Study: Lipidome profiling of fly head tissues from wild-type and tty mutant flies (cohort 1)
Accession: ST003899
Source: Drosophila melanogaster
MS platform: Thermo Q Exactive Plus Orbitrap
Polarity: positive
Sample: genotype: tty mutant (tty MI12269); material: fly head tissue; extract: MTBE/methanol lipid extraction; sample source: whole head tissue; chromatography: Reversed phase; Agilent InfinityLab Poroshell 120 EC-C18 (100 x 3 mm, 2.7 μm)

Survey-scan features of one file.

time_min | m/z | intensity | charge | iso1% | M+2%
14.68 | 980.279 | 4.4e5 | 1 | 83 | 72
14.68 | 798.682 | 3.8e5 | - | - | -
14.68 | 776.617 | 1.4e5 | 1 | 62 | -
14.68 | 710.594 | 1.2e5 | 1 | 55 | -
14.68 | 463.488 | 9.4e4 | - | - | -
14.68 | 850.714 | 8.2e4 | - | - | -
14.68 | 848.698 | 7.7e4 | - | - | -
14.68 | 623.617 | 6.5e4 | - | - | -
14.68 | 794.651 | 4.9e4 | - | - | -
14.68 | 331.002 | 4.6e4 | - | - | -
14.69 | 475.415 | 3.7e5 | 1 | 42 | -
14.69 | 736.645 | 2.0e5 | - | - | -
14.69 | 741.644 | 1.3e5 | - | - | -
14.69 | 984.275 | 1.1e5 | - | - | -
14.69 | 577.538 | 1.1e5 | - | - | -
14.69 | 553.460 | 8.4e4 | - | - | -
14.69 | 606.555 | 8.2e4 | - | - | -
14.69 | 594.510 | 7.0e4 | - | - | -
14.70 | 772.667 | 1.5e5 | 1 | 49 | -
14.70 | 802.632 | 1.3e5 | - | - | -
14.70 | 376.342 | 5.5e4 | - | - | -
14.70 | 737.614 | 5.4e4 | - | - | -
14.71 | 419.352 | 1.2e5 | - | - | -
14.71 | 531.478 | 1.0e5 | - | - | -
14.71 | 483.533 | 9.4e4 | - | - | -
14.71 | 797.670 | 7.6e4 | - | - | -
14.71 | 337.105 | 5.8e4 | - | - | -
14.72 | 778.656 | 3.4e5 | 1 | 58 | -
14.72 | 786.638 | 2.7e5 | 1 | 57 | 18
14.72 | 576.535 | 2.6e5 | - | - | -
14.72 | 574.492 | 2.6e5 | - | - | -
14.72 | 734.473 | 1.6e5 | 1 | 60 | -
14.72 | 467.373 | 8.1e4 | - | - | -
14.72 | 684.651 | 7.4e4 | - | - | -
14.72 | 849.701 | 7.1e4 | - | - | -
14.72 | 757.676 | 7.1e4 | - | - | -
14.72 | 540.536 | 4.9e4 | - | - | -
14.72 | 766.656 | 4.9e5 | 1 | 55 | -
14.72 | 622.577 | 1.8e5 | 1 | 51 | -
14.72 | 728.641 | 1.7e5 | 1 | 48 | -
14.72 | 894.776 | 1.7e5 | 1 | 70 | -
14.72 | 823.686 | 9.4e4 | - | - | -
14.72 | 726.603 | 6.5e4 | - | - | -
14.72 | 706.598 | 5.5e4 | - | - | -
14.72 | 790.632 | 5.4e4 | - | - | -
14.72 | 848.734 | 4.9e4 | - | - | -
14.73 | 718.561 | 2.1e5 | - | - | -
14.73 | 622.614 | 1.3e5 | - | - | -
14.73 | 726.567 | 1.0e5 | 1 | 51 | -
14.73 | 610.614 | 6.3e4 | - | - | -
14.73 | 564.499 | 6.1e4 | - | - | -
14.73 | 433.331 | 6.0e4 | - | - | -
14.73 | 853.379 | 5.3e4 | - | - | -
14.74 | 746.607 | 2.7e5 | 1 | 52 | -
14.74 | 740.640 | 2.6e5 | - | - | -
14.74 | 799.685 | 1.8e5 | - | - | -
14.74 | 1061.644 | 9.6e4 | - | - | -
14.74 | 1060.640 | 7.7e4 | - | - | -
14.74 | 668.573 | 6.7e4 | - | - | -
14.74 | 698.594 | 6.7e4 | - | - | -
14.74 | 427.378 | 6.2e4 | - | - | -
14.75 | 984.800 | 4.0e5 | - | - | -
14.75 | 579.535 | 2.7e5 | - | - | -
14.75 | 810.683 | 2.5e5 | - | - | -
14.75 | 996.836 | 9.8e4 | 1 | 64 | -
14.75 | 844.681 | 6.2e4 | - | - | -
14.75 | 564.989 | 5.3e4 | - | - | -
14.77 | 920.792 | 2.1e5 | 1 | 62 | -
14.77 | 1054.298 | 1.6e5 | - | - | -
14.77 | 341.305 | 1.6e5 | - | - | -
14.77 | 521.457 | 6.6e4 | - | - | -
14.77 | 712.624 | 6.4e4 | - | - | -
14.78 | 985.804 | 2.5e5 | 1 | 52 | 38
14.78 | 810.719 | 2.3e5 | - | - | -
14.78 | 811.686 | 1.5e5 | - | - | -
14.78 | 786.672 | 1.4e5 | - | - | -
14.78 | 353.175 | 6.2e4 | - | - | -
14.78 | 924.788 | 5.3e4 | - | - | -
14.79 | 529.462 | 4.9e5 | 1 | 35 | -
14.79 | 792.671 | 2.5e5 | - | - | -
14.79 | 370.201 | 2.0e5 | 1 | 21 | -
14.79 | 826.715 | 1.4e5 | - | - | -
14.79 | 584.635 | 1.3e5 | - | - | -
14.79 | 719.565 | 9.5e4 | - | - | -
14.79 | 920.757 | 7.2e4 | - | - | -
14.79 | 698.631 | 6.3e4 | - | - | -
14.79 | 558.510 | 5.0e4 | - | - | -
14.79 | 331.002 | 5.0e4 | - | - | -
14.79 | 546.525 | 5.0e4 | - | - | -
14.79 | 598.650 | 4.0e5 | 1 | 34 | -
14.79 | 605.551 | 1.9e5 | - | - | -
14.79 | 1055.298 | 1.7e5 | 1 | 97 | 56
14.79 | 828.649 | 1.6e5 | 1 | 60 | -
14.79 | 804.671 | 1.5e5 | 1 | 49 | -
14.79 | 377.320 | 1.2e5 | - | - | -
14.79 | 884.855 | 1.1e5 | - | - | -
14.79 | 580.539 | 1.0e5 | - | - | -
14.79 | 535.545 | 8.4e4 | - | - | -
14.79 | 668.620 | 7.4e4 | - | - | -
14.79 | 624.630 | 7.0e4 | - | - | -
